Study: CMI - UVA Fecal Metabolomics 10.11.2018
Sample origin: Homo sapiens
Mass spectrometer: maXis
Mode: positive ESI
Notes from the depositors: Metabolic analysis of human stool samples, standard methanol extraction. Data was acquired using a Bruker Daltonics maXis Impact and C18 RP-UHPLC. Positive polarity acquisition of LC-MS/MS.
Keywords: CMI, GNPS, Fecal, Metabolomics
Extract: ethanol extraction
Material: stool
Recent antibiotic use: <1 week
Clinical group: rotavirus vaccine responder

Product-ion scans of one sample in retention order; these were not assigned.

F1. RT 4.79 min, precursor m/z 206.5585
77.0398|17.8
105.0340|100.0
106.0355|10.5
136.9693|6.5
147.9820|6.8
160.9944|11.9
161.9926|9.3
165.9967|12.1
179.0023|30.2
197.0139|33.2

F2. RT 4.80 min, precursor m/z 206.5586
77.0398|6.0
93.0059|6.9
105.0347|100.0
106.0432|5.5
160.9912|15.1
179.0028|25.9
195.0503|3.8
197.0143|26.7
198.0156|5.9
204.0715|3.9

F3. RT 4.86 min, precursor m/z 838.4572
280.1185|9.3
309.1684|3.8
423.2357|4.8
504.2930|8.9
566.2946|6.9
600.3468|3.0
662.3515|6.7
680.3618|13.7
681.3622|3.4
838.4557|100.0

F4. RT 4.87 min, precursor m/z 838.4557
280.1174|4.8
405.2303|2.2
423.2350|3.2
504.2899|5.3
566.2963|5.4
618.3628|2.6
662.3513|2.9
680.3636|10.9
681.3692|3.8
838.4559|100.0

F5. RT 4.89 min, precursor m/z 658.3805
95.0498|29.2
101.0216|4.7
113.0606|100.0
123.0822|7.9
129.0549|11.9
212.0929|7.3
240.1267|6.2
258.1328|45.6
259.1471|9.1
337.1061|5.0

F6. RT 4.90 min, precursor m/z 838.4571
280.1198|3.7
309.1701|2.8
405.2287|4.1
423.2394|2.8
504.3003|3.3
566.2900|6.2
662.3583|2.8
680.3617|19.5
681.3735|3.0
838.4549|100.0

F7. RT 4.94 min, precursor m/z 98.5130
77.9974|10.6
79.0181|13.0
82.9964|14.3
87.0040|100.0
88.0079|10.0
95.8703|13.6
96.0115|79.4
96.8929|5.3
97.0088|61.1

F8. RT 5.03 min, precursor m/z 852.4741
113.0600|6.4
245.9371|6.5
543.9792|4.5
675.9897|11.9
694.3732|8.6
695.3834|6.9
807.9988|49.3
809.0079|9.3
850.0509|4.1
852.4707|100.0

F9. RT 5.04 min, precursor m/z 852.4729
245.9330|7.3
294.1279|10.1
312.1562|6.1
423.2407|6.5
451.9549|6.4
694.3842|16.1
808.0098|60.3
809.0145|9.3
850.4835|6.1
852.4737|100.0

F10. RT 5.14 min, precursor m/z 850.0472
89.0565|7.5
245.9348|11.5
272.1161|8.4
299.9269|7.9
431.9486|8.6
655.9843|10.6
675.9751|12.9
807.9990|100.0
808.9912|9.6
850.0486|9.9

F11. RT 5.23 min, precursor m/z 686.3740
101.0234|27.3
113.0601|20.3
129.0558|22.1
130.0575|6.9
184.0779|6.2
189.0822|6.9
241.1103|100.0
242.1093|14.8
286.1295|8.0
683.4091|8.1

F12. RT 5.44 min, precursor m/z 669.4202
89.0593|5.4
115.0540|6.1
151.0743|5.0
177.1139|5.4
268.0442|5.9
293.1458|5.7
318.1676|5.9
389.1266|5.2
666.4730|6.9
669.4175|100.0

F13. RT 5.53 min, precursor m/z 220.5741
77.0404|9.6
105.0338|100.0
106.0403|10.9
117.0002|9.8
160.9926|24.5
163.0767|10.1
179.0007|19.3
197.0131|20.3
198.0175|10.3
215.0243|24.6

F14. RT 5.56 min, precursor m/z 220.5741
77.0380|7.1
105.0337|100.0
132.9777|4.6
160.9949|5.3
163.0753|15.1
179.0032|25.5
197.0137|30.3
199.0152|5.4
215.0224|16.2
218.0716|6.1

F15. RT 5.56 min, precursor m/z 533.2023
105.0337|35.6
163.0775|28.2
179.0032|8.1
301.1105|15.4
362.1289|100.0
363.1357|9.6
399.1146|6.7
503.1395|9.5
504.1501|4.6
521.1531|10.9

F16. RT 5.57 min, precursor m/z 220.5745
77.0386|12.8
81.0338|5.7
95.0494|7.4
105.0342|100.0
147.9850|7.5
160.9901|12.3
179.0035|18.7
197.0123|23.8
212.9797|9.3
215.0256|19.0

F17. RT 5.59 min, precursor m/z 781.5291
89.0604|6.1
133.0848|7.3
144.0763|4.1
177.1124|7.8
225.9350|3.9
365.1338|5.7
693.9824|4.2
778.5886|5.0
779.5139|4.8
781.5275|100.0

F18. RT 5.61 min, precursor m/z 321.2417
78.0492|13.0
137.0956|11.9
137.1391|13.0
137.9652|11.2
149.0607|13.3
179.1422|12.3
216.1217|10.9
314.1967|14.0
319.2278|33.0
321.2407|100.0

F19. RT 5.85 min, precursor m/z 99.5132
79.0006|17.0
87.0078|16.6
88.0054|15.8
90.9521|20.6
96.0113|15.4
97.0101|100.0
98.0089|19.4

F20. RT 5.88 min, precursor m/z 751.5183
80.0276|0.8
89.0601|2.3
133.0881|1.1
177.1190|1.0
245.1429|0.7
331.1716|0.7
748.5655|2.0
749.5024|6.8
749.9481|0.9
751.5165|100.0

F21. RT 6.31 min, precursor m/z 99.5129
79.0000|6.1
79.9972|5.3
83.9983|7.9
87.0041|12.4
88.0044|41.7
89.0032|12.0
95.9952|6.1
96.0103|27.2
97.0103|100.0
98.0077|17.2

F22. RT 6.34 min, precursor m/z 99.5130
75.9635|7.3
77.9963|7.1
79.0001|18.2
87.0050|39.0
88.0056|41.1
89.0020|12.8
93.0015|7.3
94.0310|9.2
97.0103|100.0
98.0062|24.6

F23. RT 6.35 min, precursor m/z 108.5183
87.0041|100.0
88.0041|26.5
89.0035|59.6
91.9694|29.4
96.0098|70.6
97.0087|88.2
100.9601|27.9
104.0153|32.3
104.9948|34.6
106.0135|79.4

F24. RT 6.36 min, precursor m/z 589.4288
86.1032|1.0
133.0909|1.6
161.0291|1.0
185.9112|1.2
213.1299|1.0
227.1279|1.1
243.0930|1.1
531.3873|1.4
539.4880|1.1
589.4301|100.0

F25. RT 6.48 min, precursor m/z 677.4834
163.0458|4.1
194.1187|4.6
209.0085|4.0
226.0526|4.2
279.0901|4.0
287.1516|4.8
335.1515|8.8
336.1545|4.5
337.1014|4.1
677.4807|100.0

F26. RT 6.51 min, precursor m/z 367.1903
116.9712|16.7
131.0015|16.9
143.0026|36.4
174.9930|17.7
177.0147|20.5
285.1417|29.5
321.1515|56.8
339.1708|100.0
341.1604|21.5
365.1353|66.7

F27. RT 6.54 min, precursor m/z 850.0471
227.9293|13.3
243.9480|6.8
245.9399|7.4
451.9647|7.8
543.9750|7.1
563.9590|7.3
655.9714|7.9
675.9791|10.1
808.0042|100.0
809.0070|8.7

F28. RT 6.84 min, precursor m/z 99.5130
78.9990|12.9
79.9972|6.8
86.9401|2.5
87.0041|6.9
88.0050|59.6
89.0026|12.8
93.9463|3.6
96.0085|7.5
97.0097|100.0
98.0076|26.0

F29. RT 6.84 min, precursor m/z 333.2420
89.0624|5.5
123.1180|5.9
153.9321|6.4
169.0113|6.6
203.9460|8.0
206.8940|6.4
295.2935|5.9
314.2971|10.4
317.1171|6.9
333.2389|100.0

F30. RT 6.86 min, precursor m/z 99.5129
78.9971|7.7
82.0648|4.1
86.9968|4.6
88.0048|56.6
94.0263|4.5
95.9826|3.3
97.0100|100.0
97.0442|3.7
97.0649|3.3
98.0052|21.2

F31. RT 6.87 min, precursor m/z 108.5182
79.0005|24.5
85.0107|17.6
86.0054|17.1
87.0047|66.2
88.9420|19.0
91.0057|19.4
96.0094|83.8
97.0110|100.0
98.0082|40.7
106.0108|35.6

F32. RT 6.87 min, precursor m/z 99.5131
78.9998|11.4
81.0565|7.7
83.9988|9.3
87.0060|7.3
88.0043|72.3
89.0024|9.5
97.0094|100.0
97.9852|8.9
98.0051|33.2

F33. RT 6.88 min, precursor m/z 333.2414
77.0062|6.2
115.9625|5.4
131.0011|5.6
131.0902|4.5
156.9807|5.7
157.0232|5.3
174.9906|6.4
199.0038|6.5
331.3022|4.8
333.2415|100.0

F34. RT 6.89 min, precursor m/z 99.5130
78.9994|5.5
82.9949|7.9
88.0044|84.0
96.0071|5.9
97.0102|100.0
97.0683|8.6
97.9571|8.2
98.0075|33.4

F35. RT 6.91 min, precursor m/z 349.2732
97.0599|5.0
136.0474|5.0
139.0672|6.1
151.0739|5.1
167.1031|4.5
275.0805|5.1
285.0860|4.9
297.1864|5.3
347.2521|5.1
349.2755|100.0

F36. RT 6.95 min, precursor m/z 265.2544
79.0537|32.4
83.0857|11.5
93.0716|15.8
95.0865|34.0
97.1010|26.9
107.0852|10.7
109.1019|28.4
121.1009|24.5
247.2431|46.9
265.2580|100.0

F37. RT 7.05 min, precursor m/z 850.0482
101.0226|10.3
175.9887|10.9
227.9278|23.4
228.9127|11.0
245.9402|10.8
248.9187|13.3
675.9860|17.8
808.0018|100.0
809.0079|19.7
850.0444|10.9

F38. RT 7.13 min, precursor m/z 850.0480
212.9205|6.7
245.9346|9.5
246.9243|5.7
247.9367|7.6
299.9310|5.1
319.9442|6.2
675.9829|13.2
807.9984|100.0
809.0014|19.2
850.0517|8.1

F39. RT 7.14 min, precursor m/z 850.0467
175.9923|7.2
216.9547|10.6
228.9150|9.2
245.9426|12.6
359.9506|12.5
675.9741|13.0
693.9995|12.0
807.9966|100.0
808.9990|20.5
850.0529|11.9

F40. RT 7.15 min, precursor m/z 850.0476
175.9887|9.2
182.9702|9.4
245.9374|21.7
299.9289|10.7
436.2268|9.2
543.9538|13.1
563.9722|20.9
675.9735|13.9
808.0018|100.0
809.0063|11.3

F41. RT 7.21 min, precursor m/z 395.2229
116.9765|28.5
174.9926|66.1
184.9869|25.7
189.0063|33.8
313.1721|51.7
331.1823|82.6
349.1873|98.7
351.1866|34.3
367.2007|100.0
369.1931|47.6

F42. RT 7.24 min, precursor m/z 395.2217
116.9726|23.5
173.0121|18.2
174.9916|43.0
189.0059|19.9
313.1701|20.6
331.1794|30.0
333.1810|18.5
349.1913|63.4
367.1997|100.0
369.1960|42.3

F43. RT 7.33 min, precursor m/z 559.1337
133.0836|6.6
209.0365|6.6
223.0606|6.5
225.0440|7.7
227.1745|7.1
299.0656|8.4
373.0969|17.2
397.2026|6.5
557.4734|6.6
559.1308|100.0

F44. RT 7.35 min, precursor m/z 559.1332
97.1000|8.7
105.0350|9.6
108.0154|10.5
112.0864|7.3
163.1491|7.3
199.0350|7.8
215.8891|7.8
259.9807|7.4
303.1399|7.4
559.1333|100.0

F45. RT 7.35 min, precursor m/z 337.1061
130.0688|12.2
189.0082|18.8
209.0855|11.9
211.1673|12.5
237.1500|13.7
317.1226|12.2
334.7633|14.3
335.1988|16.4
335.2588|29.8
337.1033|100.0

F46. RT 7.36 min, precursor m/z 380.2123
131.0004|49.2
140.9835|42.2
174.9903|47.6
185.0114|62.5
189.0045|75.7
203.0214|94.9
213.0416|41.9
337.1671|74.6
339.1840|100.0
357.1960|98.1

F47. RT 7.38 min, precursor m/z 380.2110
170.9975|57.8
174.9893|40.5
185.0126|41.4
189.0036|49.3
199.0283|40.5
203.0244|33.2
241.0764|39.5
337.1674|41.9
339.1836|100.0
357.1985|79.1

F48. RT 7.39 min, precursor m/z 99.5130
78.9981|12.7
79.9946|8.3
81.0707|5.3
88.0041|79.8
88.0821|8.6
89.0025|23.8
90.0054|4.7
93.0048|7.5
97.0098|100.0
98.0079|20.8

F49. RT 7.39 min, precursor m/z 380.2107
131.0011|48.7
157.0170|52.2
174.9927|78.3
185.0115|44.4
187.0066|44.1
189.0063|64.2
203.0253|73.3
213.0430|36.3
339.1828|71.8
357.1955|100.0

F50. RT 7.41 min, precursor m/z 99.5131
78.9679|4.4
79.0020|6.0
79.9970|5.4
80.9146|5.7
83.9985|5.1
88.0045|62.9
89.0047|21.1
94.0260|6.3
97.0098|100.0
98.0063|13.0

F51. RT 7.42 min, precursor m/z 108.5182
81.0685|20.9
81.9380|23.0
86.0058|64.7
87.0085|28.8
88.0060|36.7
93.0044|27.3
97.0108|100.0
98.0118|95.0
100.0107|20.1
106.0146|67.6

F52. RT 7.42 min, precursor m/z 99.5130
83.9967|7.4
88.0050|59.1
89.0036|13.2
94.9436|4.9
97.0096|100.0
97.1346|5.7

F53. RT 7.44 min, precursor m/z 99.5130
78.9998|13.7
79.9998|7.4
88.0056|68.4
89.0032|23.8
94.9403|4.7
97.0106|100.0
97.0911|2.3
98.0093|25.4

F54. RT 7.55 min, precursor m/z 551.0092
95.0100|63.6
115.9675|69.4
117.9600|94.2
135.1156|55.4
246.9215|62.8
482.4876|66.1
527.9885|100.0
528.4944|65.3
537.0003|62.0
537.4948|62.0

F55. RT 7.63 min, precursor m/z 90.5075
75.9345|11.0
84.9462|15.5
85.9906|14.2
86.9400|19.2
88.0046|100.0

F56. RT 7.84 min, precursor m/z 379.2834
83.0109|9.0
109.0933|9.2
159.1178|8.2
176.0198|8.6
253.9063|8.0
309.2133|9.4
320.2724|8.8
339.1828|11.2
363.2670|9.4
379.2802|100.0

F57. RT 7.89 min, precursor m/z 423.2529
131.0019|23.7
174.9964|19.3
199.0014|19.3
359.2094|64.4
377.2235|78.2
378.2168|19.5
379.2191|36.8
395.2333|100.0
396.2325|22.4
397.2280|43.9

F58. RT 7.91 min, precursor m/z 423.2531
174.9895|17.7
187.0254|16.6
189.0047|17.0
191.0218|18.7
359.2101|69.2
377.2220|95.9
378.2250|15.9
379.2270|25.9
395.2335|100.0
396.2326|18.0

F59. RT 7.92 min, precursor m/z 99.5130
79.0000|10.6
84.9468|4.3
88.0047|50.1
89.0021|20.7
90.0031|5.1
97.0104|100.0
98.0077|19.8

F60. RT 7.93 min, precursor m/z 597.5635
173.1372|7.4
179.0734|9.2
194.9966|8.3
201.0172|8.5
239.0953|12.8
269.9771|10.6
279.8485|8.3
358.0072|8.3
595.2734|13.3
597.5620|100.0

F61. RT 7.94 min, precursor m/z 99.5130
79.9967|6.7
84.9461|4.6
88.0049|78.6
89.0039|19.1
93.9990|7.9
97.0094|100.0
98.0085|16.7

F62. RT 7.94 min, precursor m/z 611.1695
223.0643|77.4
225.0453|34.7
226.0423|30.2
267.0042|54.7
285.0120|51.1
286.0137|34.7
299.0628|40.9
355.0732|100.0
371.1049|48.5
609.3658|54.3

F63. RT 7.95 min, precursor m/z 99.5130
78.9994|16.9
79.9967|6.1
80.0465|4.2
88.0033|61.5
89.0026|6.3
92.9419|4.0
97.0099|100.0
97.9519|5.1
98.0079|56.5

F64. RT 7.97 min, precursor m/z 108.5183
88.0063|100.0
97.0116|74.2
98.0185|8.6
104.9534|19.5
106.0143|65.6
107.0126|32.8

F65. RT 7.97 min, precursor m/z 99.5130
76.9325|5.7
78.9996|12.7
88.0041|60.1
89.0017|13.4
94.0002|8.1
97.0105|100.0
97.0878|3.7
97.1269|3.9
97.8566|3.4
98.0068|17.4

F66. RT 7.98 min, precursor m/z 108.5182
83.9989|38.6
88.0042|29.4
97.0125|73.1
98.0128|57.1
100.0087|47.9
106.0151|100.0
107.0103|12.6

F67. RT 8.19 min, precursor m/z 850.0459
185.9514|7.1
236.9647|10.5
245.9366|9.1
248.9207|10.0
431.9530|7.9
635.9713|10.6
675.9772|18.6
807.9997|100.0
808.9968|24.9
850.0430|13.9

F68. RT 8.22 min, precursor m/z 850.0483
227.9241|5.3
228.9097|4.1
241.9483|4.4
245.9366|7.4
285.0075|3.0
299.9293|5.5
675.9750|9.4
807.9992|100.0
809.0034|22.7
850.0503|10.8

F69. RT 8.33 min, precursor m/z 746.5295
81.0309|73.8
117.0917|27.4
157.1014|21.9
186.1267|100.0
273.1862|32.3
389.2525|39.1
447.2950|31.5
579.5343|22.3
621.4120|30.3
737.5054|23.8

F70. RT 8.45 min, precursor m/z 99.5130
77.9986|5.7
79.0006|6.2
79.0527|3.3
80.9406|3.7
88.0043|51.6
89.0038|7.8
93.0003|9.9
97.0096|100.0
98.0088|29.5

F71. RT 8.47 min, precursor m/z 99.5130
78.9994|4.6
79.9938|5.9
88.0034|32.0
89.0043|7.3
97.0113|100.0
98.0022|16.6

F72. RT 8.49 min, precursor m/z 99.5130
78.9983|6.2
83.9385|6.3
83.9966|7.2
88.0042|46.2
89.0010|26.5
97.0107|100.0
98.0086|22.2

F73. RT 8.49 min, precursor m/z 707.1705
184.0731|9.7
204.8959|4.9
356.0770|5.1
371.1016|5.1
372.1080|5.5
373.0992|5.2
445.1367|5.1
470.9476|4.8
692.6509|6.7
707.1708|100.0

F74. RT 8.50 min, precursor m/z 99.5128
88.0046|40.8
89.0025|13.0
97.0098|100.0
98.0075|8.8

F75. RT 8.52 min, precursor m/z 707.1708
184.0746|11.1
225.0449|9.4
226.0381|5.1
239.0932|4.9
285.0056|6.6
297.0823|5.6
373.0935|5.0
431.0880|5.0
692.6566|9.9
707.1695|100.0

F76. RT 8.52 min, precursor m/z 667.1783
87.0445|58.3
99.0808|45.3
108.0863|84.1
117.0918|100.0
175.1349|71.1
225.0468|57.4
355.0667|50.8
355.2642|54.4
359.0289|79.4
429.0903|82.1

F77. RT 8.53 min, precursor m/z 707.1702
105.0707|23.7
184.0747|14.9
225.0450|25.9
254.0371|13.9
371.1075|32.8
373.1031|13.3
411.3573|14.1
579.9738|13.9
614.6032|13.1
707.1661|100.0

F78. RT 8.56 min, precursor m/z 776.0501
81.0303|71.3
117.0854|25.7
186.1249|38.5
447.2885|26.9
448.2978|25.4
505.3300|52.1
563.3711|28.4
621.4305|37.9
693.9911|100.0
736.0350|48.2

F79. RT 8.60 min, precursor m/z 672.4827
81.0335|25.5
99.0805|42.1
108.0864|81.0
115.0762|24.7
117.0915|100.0
137.1082|44.0
157.1217|22.1
166.1307|28.3
175.1335|38.8
215.1461|22.1

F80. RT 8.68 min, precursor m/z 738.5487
109.1034|6.7
167.0574|7.7
281.0662|9.8
286.8138|6.7
299.0574|10.0
454.2946|8.9
686.7981|15.1
687.1382|13.0
735.5344|12.9
738.5434|100.0

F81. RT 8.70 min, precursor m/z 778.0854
177.1196|12.4
228.9290|10.5
243.9445|15.3
449.9609|13.6
541.9832|13.6
561.9732|13.9
693.9253|11.5
693.9852|100.0
695.0002|17.1
736.0323|28.2

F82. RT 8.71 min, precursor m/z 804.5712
99.0802|78.4
117.0904|77.1
175.1350|73.5
186.1258|100.0
215.1505|63.0
389.2556|89.7
447.2979|53.2
505.3451|51.4
563.3741|66.5
679.4522|45.9

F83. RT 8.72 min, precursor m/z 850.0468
225.9330|3.9
227.9259|9.3
228.9144|4.3
245.9389|3.6
543.9529|4.4
563.9664|4.0
675.9835|5.9
808.0034|100.0
809.0084|19.2
850.0474|10.4

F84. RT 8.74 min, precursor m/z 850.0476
227.9281|5.5
228.9102|3.9
245.9388|2.9
248.9160|2.7
543.9802|3.9
655.9774|4.1
675.9696|7.3
808.0015|100.0
809.0099|18.8
850.0499|10.7

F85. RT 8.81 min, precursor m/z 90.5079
84.9519|23.1
88.0070|100.0

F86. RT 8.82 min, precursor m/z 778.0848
87.0434|13.0
115.0767|22.5
225.9315|27.8
338.9577|10.1
419.5117|9.7
449.9677|10.5
561.9764|13.2
693.9930|100.0
736.0441|28.3
774.5200|12.2

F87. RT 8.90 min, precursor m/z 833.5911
81.0318|46.5
99.0825|51.5
117.0926|55.6
215.1483|54.8
389.2499|64.3
447.2962|100.0
563.3706|60.2
621.4126|57.3
679.4664|59.8
737.4999|48.1

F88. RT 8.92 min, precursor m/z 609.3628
127.1481|7.1
148.0861|6.1
171.0658|7.0
171.1201|6.0
193.0186|6.6
198.0843|6.7
285.1297|5.9
582.7758|6.3
606.4816|6.0
609.3604|100.0

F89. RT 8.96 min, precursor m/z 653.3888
81.0725|6.3
124.0950|5.6
185.0208|5.8
190.9086|8.6
254.1873|5.2
287.1370|5.2
321.2332|5.1
411.3638|11.4
650.6545|7.9
653.3899|100.0

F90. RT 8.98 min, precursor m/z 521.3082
100.0464|5.9
149.0470|8.1
174.9989|6.8
203.1543|6.8
223.0633|17.7
260.1654|7.1
299.0706|10.5
300.0750|5.9
498.7948|6.3
521.3101|100.0

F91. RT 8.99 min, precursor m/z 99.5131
83.9993|1.8
88.0043|86.0
89.0037|4.6
93.0031|5.1
96.9854|9.8
97.0098|100.0
98.0042|11.2

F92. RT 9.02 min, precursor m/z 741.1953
149.0464|32.1
167.0567|17.3
225.0435|21.4
239.0981|29.8
281.0511|26.5
299.0641|100.0
300.0627|29.2
355.0790|14.4
359.0285|26.0
503.1041|17.3

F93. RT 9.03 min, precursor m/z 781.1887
243.9370|13.0
281.0570|17.1
297.9290|13.3
299.0628|29.4
371.1044|15.0
561.9700|21.1
693.9914|100.0
695.0002|16.1
736.0329|13.3
781.1954|67.3

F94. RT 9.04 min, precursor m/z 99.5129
79.0000|19.3
83.0528|11.2
83.9939|7.0
88.0048|50.7
89.0013|28.2
97.0110|100.0
97.9522|5.2
98.0104|6.3

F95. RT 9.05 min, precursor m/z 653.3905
117.0960|8.4
155.0619|5.7
178.0408|8.7
227.0910|10.1
294.2100|7.1
347.1469|5.9
447.2292|6.2
555.6135|6.2
625.2779|5.9
653.3872|100.0

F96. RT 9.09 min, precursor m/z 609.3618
89.0626|4.2
117.0911|5.1
140.0409|3.3
214.1201|3.8
241.1648|3.0
265.2594|3.2
268.2123|3.6
271.1166|3.5
299.2543|3.3
609.3640|100.0

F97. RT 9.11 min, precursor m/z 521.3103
203.0525|5.4
223.0662|12.7
224.0689|8.0
225.0460|9.1
226.0415|7.0
299.0670|22.7
300.0660|7.6
301.0669|8.7
449.1987|5.9
521.3124|100.0

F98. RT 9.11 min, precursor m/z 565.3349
87.0439|9.1
108.0871|15.4
117.0911|16.5
252.2623|12.3
264.2697|12.1
281.2975|13.7
282.2764|13.6
299.3069|14.6
310.3120|32.0
565.3349|100.0

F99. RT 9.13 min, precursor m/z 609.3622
89.0606|8.5
108.0876|7.4
123.0425|4.1
211.1000|5.7
213.1130|5.4
214.0836|3.9
243.9908|4.2
354.7309|4.3
524.3477|4.3
609.3625|100.0

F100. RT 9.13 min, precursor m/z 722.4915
251.0489|24.9
327.0764|49.6
383.1522|21.5
439.2063|92.2
495.2655|97.2
496.2632|29.4
607.3914|30.8
663.4552|100.0
664.4528|48.4
685.4277|25.1

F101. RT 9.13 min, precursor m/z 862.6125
115.0739|49.9
117.0919|100.0
157.1065|51.7
186.1277|50.8
215.1486|50.1
389.2516|51.1
447.2951|56.1
505.3398|59.9
679.4629|86.5
795.5554|47.0

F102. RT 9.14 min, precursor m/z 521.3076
123.0787|10.3
168.0557|9.9
194.9984|9.9
209.0146|14.7
223.0640|15.7
225.0428|23.1
267.9973|9.9
299.0630|17.7
519.0518|9.9
521.3044|100.0

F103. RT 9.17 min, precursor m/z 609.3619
95.0487|9.6
126.0347|10.1
149.1321|6.0
157.1208|5.6
198.0874|5.5
246.0730|5.1
355.0853|5.2
359.1675|9.7
423.3959|5.2
609.3629|100.0

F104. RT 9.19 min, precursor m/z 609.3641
166.1327|7.8
168.1144|8.1
209.1336|9.2
231.0239|8.1
264.2741|8.3
359.1731|13.2
412.3730|9.1
423.3611|10.4
442.0885|8.3
609.3641|100.0

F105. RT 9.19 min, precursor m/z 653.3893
82.0602|5.1
83.0883|4.9
86.1000|7.0
139.0737|5.1
154.1583|4.8
207.0138|4.8
248.0559|5.5
285.1373|5.7
307.1724|5.5
653.3867|100.0

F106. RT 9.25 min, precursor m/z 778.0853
175.1340|13.1
223.9362|9.2
243.9406|15.1
245.9362|16.0
246.9221|9.6
297.9332|11.2
429.9593|13.2
693.9927|100.0
695.0021|14.8
736.0443|15.7

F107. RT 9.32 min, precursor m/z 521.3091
111.0415|6.2
149.0467|18.8
167.0575|10.6
207.0324|6.1
223.0663|27.0
225.0434|15.8
281.0558|6.4
299.0627|17.6
416.0580|6.8
521.3083|100.0

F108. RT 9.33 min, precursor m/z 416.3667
122.0735|4.1
123.0801|7.0
150.0698|17.1
151.0763|50.6
152.0807|3.7
164.0822|4.0
177.0933|10.1
191.1092|5.9
205.1244|9.1
416.3671|100.0

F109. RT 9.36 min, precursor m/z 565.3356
85.0625|7.8
135.1190|5.7
183.1461|4.8
264.2806|6.1
265.2509|9.3
282.2763|18.1
283.2605|5.2
309.3333|4.8
310.3103|12.8
565.3357|100.0

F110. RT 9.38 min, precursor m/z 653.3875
82.0757|4.8
139.0380|5.0
174.1084|5.4
215.1655|5.3
222.0519|6.2
230.8952|6.1
264.2702|10.4
282.2876|8.1
633.6416|7.6
653.3881|100.0

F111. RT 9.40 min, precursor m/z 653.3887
95.0867|5.7
170.1031|6.1
225.0453|6.5
264.2694|11.6
318.3013|6.8
407.3061|5.6
419.1979|6.2
616.6053|8.4
650.6346|9.4
653.3868|100.0

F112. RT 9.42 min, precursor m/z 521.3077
147.0696|5.4
149.0466|6.4
223.0643|20.2
225.0423|9.8
227.0232|7.0
281.0512|15.2
299.0647|19.2
415.0357|5.6
416.0390|10.3
521.3093|100.0

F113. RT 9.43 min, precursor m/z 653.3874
187.1229|6.1
264.2714|11.8
268.2792|6.1
272.1610|7.5
318.3034|6.1
333.0917|6.3
632.6207|10.0
651.4871|7.3
651.5432|7.8
653.3893|100.0

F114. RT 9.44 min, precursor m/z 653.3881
111.0415|5.5
264.2763|7.2
265.2762|11.7
282.2830|7.2
345.1661|5.5
393.3109|5.2
634.6299|5.3
636.6468|6.4
651.5217|7.8
653.3866|100.0

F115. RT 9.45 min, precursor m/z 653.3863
97.0659|5.3
186.9781|4.1
264.2704|13.4
421.2244|5.6
590.6401|4.3
622.1469|4.3
632.6270|8.8
634.5781|7.2
636.6280|6.1
653.3877|100.0

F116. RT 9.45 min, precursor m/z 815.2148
167.0567|21.2
225.0452|32.1
239.0986|38.2
281.0539|29.3
285.0111|50.4
299.0661|100.0
326.9701|19.0
355.0737|83.7
356.0728|25.1
357.0692|26.4

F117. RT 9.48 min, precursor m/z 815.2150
149.0451|21.9
167.0572|19.4
221.0849|21.9
225.0443|29.8
239.0963|47.2
299.0618|78.4
300.0618|19.1
355.0727|100.0
356.0734|26.2
357.0717|16.4

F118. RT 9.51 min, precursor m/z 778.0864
117.0901|12.1
175.1338|9.7
355.0758|8.6
469.9739|8.2
561.9714|28.3
606.5334|9.7
693.9902|100.0
694.9972|12.9
725.8340|9.2
736.0372|28.6
